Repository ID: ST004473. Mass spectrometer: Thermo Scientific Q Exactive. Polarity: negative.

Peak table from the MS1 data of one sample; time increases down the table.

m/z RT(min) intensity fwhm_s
595.498 6.93 2.0e5 25
307.974 6.93 1.9e5 50
250.977 6.93 1.5e6 101
299.986 6.93 1.1e6 104
327.486 6.93 9.6e5 110
436.488 6.93 6.6e5 98
427.654 6.93 4.9e5 90
466.984 6.93 4.6e5 84
443.325 6.94 2.0e5 7
386.481 6.94 2.0e5 20
412.982 6.94 2.0e5 24
433.493 6.94 1.9e5 28
383.485 6.94 8.9e5 94
461.991 6.94 8.3e5 108
498.263 6.94 3.2e5 9
802.671 6.94 2.5e5 29
596.496 6.94 2.5e5 35
359.979 6.94 2.4e5 9
569.995 6.94 2.0e5 13
331.480 6.95 1.1e6 106
515.993 6.95 8.3e5 78
158.082 6.95 6.6e5 13
435.490 6.95 6.3e5 92
695.999 6.95 4.3e5 9
487.494 6.95 3.8e5 9
551.328 6.95 3.5e5 51
514.994 6.95 3.1e5 33
300.985 6.95 2.9e5 78
251.069 6.95 2.0e5 9
622.998 6.95 1.9e5 11
305.977 6.95 8.0e5 98
71.014 6.95 6.0e5 21
385.482 6.95 3.8e5 88
783.007 6.95 3.5e5 5
481.325 6.95 1.9e5 3
108.030 6.96 1.2e6 10
131.035 6.96 1.1e6 13
358.981 6.96 7.8e5 110
319.241 6.96 6.2e5 10
110.917 6.96 5.1e5 93
838.673 6.96 4.6e5 8
836.676 6.96 3.6e5 7
839.006 6.96 2.7e5 5
413.981 6.96 2.5e5 45
215.093 6.96 6.7e5 14
516.991 6.96 3.8e5 90
159.086 6.96 3.8e5 12
203.043 6.96 2.8e5 9
765.339 6.96 1.9e5 29
144.030 6.97 9.1e5 11
159.025 6.97 3.1e5 8
105.019 6.97 2.6e5 10
597.495 6.97 2.1e5 66
164.012 6.97 2.0e5 11
103.023 6.97 2.6e5 10
100.040 6.98 2.7e5 12
94.991 6.98 1.9e5 12
178.950 6.98 1.9e5 10
123.049 6.98 1.6e6 12
321.239 6.98 2.2e5 9
165.033 6.98 2.1e5 7
112.999 6.98 2.0e5 18
127.017 6.98 2.0e5 2
102.020 7.00 3.2e5 12
223.038 7.00 2.9e5 9
208.065 7.01 5.3e5 7
187.098 7.01 3.9e5 28
144.067 7.01 3.4e5 15
117.056 7.02 3.5e5 13
137.036 7.02 2.3e5 11
127.040 7.02 6.1e5 19
198.954 7.02 3.8e5 13
201.077 7.02 3.8e5 19
157.051 7.02 3.1e5 23
200.932 7.02 2.1e5 11
96.922 7.03 7.5e5 18
108.902 7.03 2.6e5 15
148.864 7.03 2.2e5 11
185.082 7.03 2.1e5 27
72.993 7.03 1.9e5 70
87.009 7.03 1.5e6 40
88.004 7.03 6.8e5 21
144.870 7.03 6.5e5 11
116.035 7.03 5.3e5 16
77.015 7.03 4.8e5 19
171.066 7.03 2.8e5 25
146.867 7.04 6.7e5 11
159.066 7.04 6.5e5 57
98.025 7.04 4.3e5 22
330.919 7.04 4.3e5 9
464.302 7.05 7.1e5 11
252.942 7.05 2.7e5 9
161.046 7.05 2.2e5 17
241.108 7.05 2.2e5 18
99.009 7.06 5.0e5 8
208.935 7.07 9.0e5 4
130.957 7.07 8.9e5 40
132.954 7.07 3.5e5 30
210.932 7.07 4.0e5 5
74.025 7.07 2.2e5 5
204.043 7.08 6.8e5 8
227.093 7.08 2.8e5 15
206.040 7.08 2.6e5 6
203.056 7.08 2.1e5 18
317.162 7.08 9.8e5 6
166.835 7.08 6.2e5 5
150.056 7.08 4.6e5 12
247.082 7.08 3.9e5 13
168.832 7.08 2.8e5 6
168.914 7.08 2.0e5 12
164.840 7.09 1.5e6 6
122.061 7.09 3.0e5 7
235.073 7.10 2.6e5 6
128.999 7.10 2.2e5 13
118.970 7.11 6.6e5 25
155.911 7.11 2.1e5 7
150.887 7.11 1.9e5 16
94.965 7.11 5.5e5 23
272.035 7.11 4.7e5 7
276.978 7.11 2.1e5 7
240.099 7.11 1.8e5 6
243.062 7.12 7.7e5 15
192.959 7.12 4.9e5 32
96.962 7.12 2.0e5 15
273.067 7.12 5.1e5 9
167.066 7.12 2.2e5 59
284.268 7.13 6.7e5 48
92.035 7.13 4.6e5 32
90.019 7.13 3.0e5 31
322.077 7.13 2.6e5 6
74.025 7.13 2.4e5 4
311.040 7.13 2.2e5 9
152.884 7.13 1.9e5 12
224.068 7.13 8.2e5 10
309.043 7.13 6.6e5 8
136.863 7.13 5.3e5 50
173.009 7.13 5.2e5 18
191.020 7.13 3.7e5 12
171.103 7.13 3.6e5 64
327.993 7.13 3.4e5 7
217.072 7.13 2.9e5 19
218.034 7.13 2.6e5 12
250.049 7.13 2.5e5 7
243.088 7.13 2.5e5 25
137.024 7.13 2.1e5 68
223.025 7.13 2.0e5 8
258.055 7.14 1.4e6 12
134.865 7.14 1.1e6 52
214.072 7.14 8.1e5 7
187.061 7.14 6.8e5 20
256.040 7.14 6.2e5 8
261.055 7.14 6.2e5 8
281.249 7.14 4.2e5 48
303.233 7.14 4.1e5 46
231.088 7.14 3.9e5 21
256.077 7.14 2.9e5 9
175.025 7.14 2.5e5 11
287.187 7.14 2.4e5 7
175.061 7.14 2.1e5 13
192.030 7.14 1.8e5 10
98.967 7.14 1.5e6 24
257.176 7.14 9.5e5 9
97.030 7.14 9.3e5 7
221.035 7.14 8.9e5 13
85.029 7.14 7.0e5 15
215.056 7.14 6.4e5 9
182.930 7.14 5.5e5 8
173.004 7.14 4.9e5 16
279.233 7.14 4.4e5 38
296.029 7.14 4.0e5 10
229.072 7.14 3.9e5 15
234.048 7.14 3.7e5 12
195.007 7.14 3.0e5 6
225.017 7.14 2.9e5 6
121.944 7.14 2.8e5 44
184.927 7.14 2.6e5 7
257.103 7.14 2.6e5 19
299.187 7.14 2.5e5 11
105.038 7.14 2.4e5 46
329.990 7.14 2.3e5 7
112.988 7.14 2.2e5 18
175.001 7.14 2.2e5 14
294.032 7.15 1.1e6 10
119.947 7.15 7.6e5 45
210.983 7.15 7.6e5 16
157.087 7.15 3.7e5 16
227.202 7.15 2.1e5 157
171.832 7.16 3.2e5 15
74.024 7.16 2.4e5 3
257.140 7.16 1.9e5 13
226.013 7.17 9.6e5 17
228.009 7.17 3.1e5 16
243.082 7.17 2.9e5 25
189.861 7.17 2.4e5 9
166.051 7.17 2.3e5 27
183.061 7.17 4.4e5 25
285.171 7.17 2.0e5 17
306.058 7.18 1.5e6 11
209.949 7.18 9.8e5 11
366.142 7.18 4.8e5 8
111.009 7.18 3.4e5 24
273.171 7.19 8.1e5 10
135.045 7.19 1.9e5 61
129.092 7.20 2.2e5 268
321.051 7.20 3.0e5 14
151.040 7.20 2.6e5 22
268.998 7.20 2.1e5 11
99.009 7.21 7.9e5 24
135.895 7.21 3.3e5 25
141.070 7.21 2.7e5 10
167.837 7.22 5.7e5 16
259.155 7.22 4.1e5 20
106.041 7.22 2.7e5 3
169.834 7.22 5.8e5 14
140.965 7.22 2.5e5 11
195.030 7.23 1.4e6 13
303.083 7.23 1.9e5 12
114.936 7.24 7.7e5 50
244.164 7.24 2.3e5 14
199.170 7.24 2.1e5 348
136.052 7.24 2.7e5 25
253.032 7.24 2.5e5 18
179.038 7.25 7.1e5 15
132.013 7.25 5.9e5 15
188.959 7.25 2.0e5 10
100.023 7.26 6.1e5 14
246.056 7.26 4.1e5 25
243.160 7.27 1.5e6 14
141.071 7.27 2.9e5 4
144.012 7.28 5.1e5 14
90.028 7.28 3.7e5 17
118.041 7.28 3.2e5 29
329.085 7.29 1.0e6 16
389.291 7.29 9.4e5 168
134.047 7.29 7.1e5 21
236.005 7.29 4.2e5 70
190.044 7.30 1.3e6 18
127.001 7.30 4.3e5 44
632.302 7.30 2.9e5 10
171.139 7.30 2.4e5 353
74.025 7.30 2.3e5 22
174.017 7.31 2.5e5 18
189.123 7.31 1.9e5 4
326.111 7.33 1.2e6 17
179.038 7.34 7.4e5 5
390.295 7.38 2.2e5 147
141.070 7.38 3.5e5 6
417.323 7.39 4.2e5 174
193.014 7.44 2.1e5 15
106.041 7.45 3.0e5 1
223.020 7.45 4.2e5 42
220.032 7.45 1.9e5 16
229.145 7.47 2.6e5 25
179.038 7.50 8.4e5 11
116.935 7.50 3.7e5 107
140.965 7.51 3.1e5 10
218.204 7.55 1.9e5 6
322.077 7.57 2.4e5 14
155.010 7.57 2.0e5 24
437.214 7.59 2.7e5 6
146.082 7.59 2.5e5 11
111.020 7.61 2.6e5 56
199.038 7.61 2.5e5 10
140.963 7.64 3.4e5 2
74.025 7.64 2.1e5 5
151.026 7.66 5.3e5 11
181.014 7.66 2.5e5 23
141.071 7.67 3.6e5 4
74.025 7.67 2.2e5 2
234.976 7.69 4.7e5 46
201.026 7.70 4.6e5 46
218.007 7.71 2.9e5 45
160.062 7.72 8.7e5 11
140.962 7.74 3.2e5 8
215.129 7.75 6.4e5 14
236.971 7.75 1.9e5 46
130.051 7.76 4.2e5 15
349.081 7.77 3.9e5 11
74.025 7.77 2.8e5 17
175.061 7.77 1.9e5 26
116.035 7.78 1.2e6 13
201.113 7.80 1.1e6 19
75.009 7.83 1.6e6 74
102.020 7.83 1.9e5 16
174.992 7.88 7.6e5 31
141.070 7.88 2.6e5 3
243.124 7.89 2.8e5 9
231.124 7.90 4.4e5 14
122.033 7.90 2.3e5 240
241.072 7.90 1.9e5 11
221.046 7.91 3.1e5 8
243.087 7.91 2.9e5 10
197.009 7.91 2.7e5 7
145.051 7.92 9.7e5 9
217.108 7.92 8.6e5 9
99.045 7.92 7.9e5 8
127.077 7.92 5.3e5 8
213.041 7.92 4.3e5 8
157.014 7.92 3.5e5 8
171.066 7.92 3.1e5 9
199.061 7.92 2.5e5 8
199.098 7.92 2.5e5 10
257.103 7.92 2.0e5 9
287.114 7.92 2.0e5 8
271.083 7.92 1.9e5 9
203.056 7.92 1.4e6 7
187.073 7.92 6.2e5 7
173.082 7.92 6.0e5 11
217.072 7.92 4.9e5 7
215.093 7.92 4.9e5 9
146.046 7.92 4.7e5 9
201.077 7.92 4.6e5 8
101.061 7.92 4.0e5 112
257.067 7.92 3.9e5 8
157.051 7.92 3.6e5 9
153.019 7.92 3.5e5 7
227.056 7.92 3.4e5 8
229.108 7.92 3.4e5 8
259.119 7.92 3.1e5 9
187.061 7.92 3.0e5 8
213.077 7.92 2.7e5 9
245.103 7.92 2.7e5 9
197.082 7.92 2.7e5 8
217.035 7.92 2.6e5 8
143.035 7.92 2.5e5 9
207.030 7.92 2.3e5 8
125.024 7.92 2.2e5 8
201.041 7.93 1.2e6 7
187.098 7.93 1.1e6 9
360.072 7.93 7.7e5 8
231.088 7.93 7.3e5 8
187.025 7.93 6.1e5 7
229.072 7.93 6.0e5 9
215.056 7.93 5.7e5 7
114.936 7.93 5.7e5 2
111.009 7.93 3.7e5 8
155.035 7.93 3.7e5 7
259.082 7.93 3.1e5 8
295.050 7.93 3.0e5 9
273.098 7.93 2.5e5 8
231.099 7.93 2.5e5 7
259.073 7.94 3.9e5 6
189.041 7.94 3.8e5 7
322.069 7.94 3.8e5 7
319.095 7.94 2.3e5 9
299.092 7.94 2.1e5 6
245.067 7.94 2.0e5 7
196.025 7.94 2.0e5 8
116.929 7.95 7.5e5 11
221.067 7.95 3.3e5 8
175.025 7.95 2.8e5 7
216.099 7.95 8.0e5 6
115.077 7.96 5.1e5 104
132.900 7.96 3.6e5 14
145.014 7.96 1.9e5 13
135.895 7.97 8.0e5 13
194.906 7.98 3.2e5 13
235.954 8.00 2.7e5 41
117.019 8.00 1.6e6 24
73.029 8.01 7.9e5 64
141.070 8.03 2.0e5 5
114.936 8.04 6.2e5 7
86.000 8.06 1.0e6 116
140.964 8.06 2.1e5 7
141.069 8.07 1.9e5 1
114.936 8.09 5.9e5 2
94.925 8.09 2.8e5 43
106.041 8.09 4.8e5 3
176.984 8.09 2.4e5 48
76.970 8.09 2.2e5 53
95.980 8.10 2.2e5 49
119.017 8.15 1.2e6 63
114.936 8.15 5.8e5 5
143.108 8.15 3.4e5 354
114.936 8.21 5.4e5 3
144.103 8.23 2.4e5 23
583.203 8.26 8.9e5 15
172.958 8.26 3.0e5 56
141.070 8.26 2.3e5 3
141.071 8.28 2.3e5 13
138.020 8.29 4.2e5 31
114.936 8.30 5.1e5 5
94.030 8.30 2.7e5 21
140.963 8.32 2.5e5 7
182.010 8.33 4.9e5 19
179.038 8.38 1.1e6 60
164.004 8.38 3.5e5 6
537.665 8.38 2.6e5 16
141.070 8.38 2.6e5 9
164.138 8.42 3.9e5 7
141.071 8.44 2.1e5 6
219.176 8.46 1.9e5 62
164.006 8.46 4.6e5 4
140.964 8.46 2.5e5 6
106.041 8.47 4.9e5 1
265.075 8.48 3.2e5 160
141.071 8.48 2.6e5 3
164.139 8.49 5.3e5 5
285.086 8.53 3.7e5 20
204.086 8.55 1.5e6 22
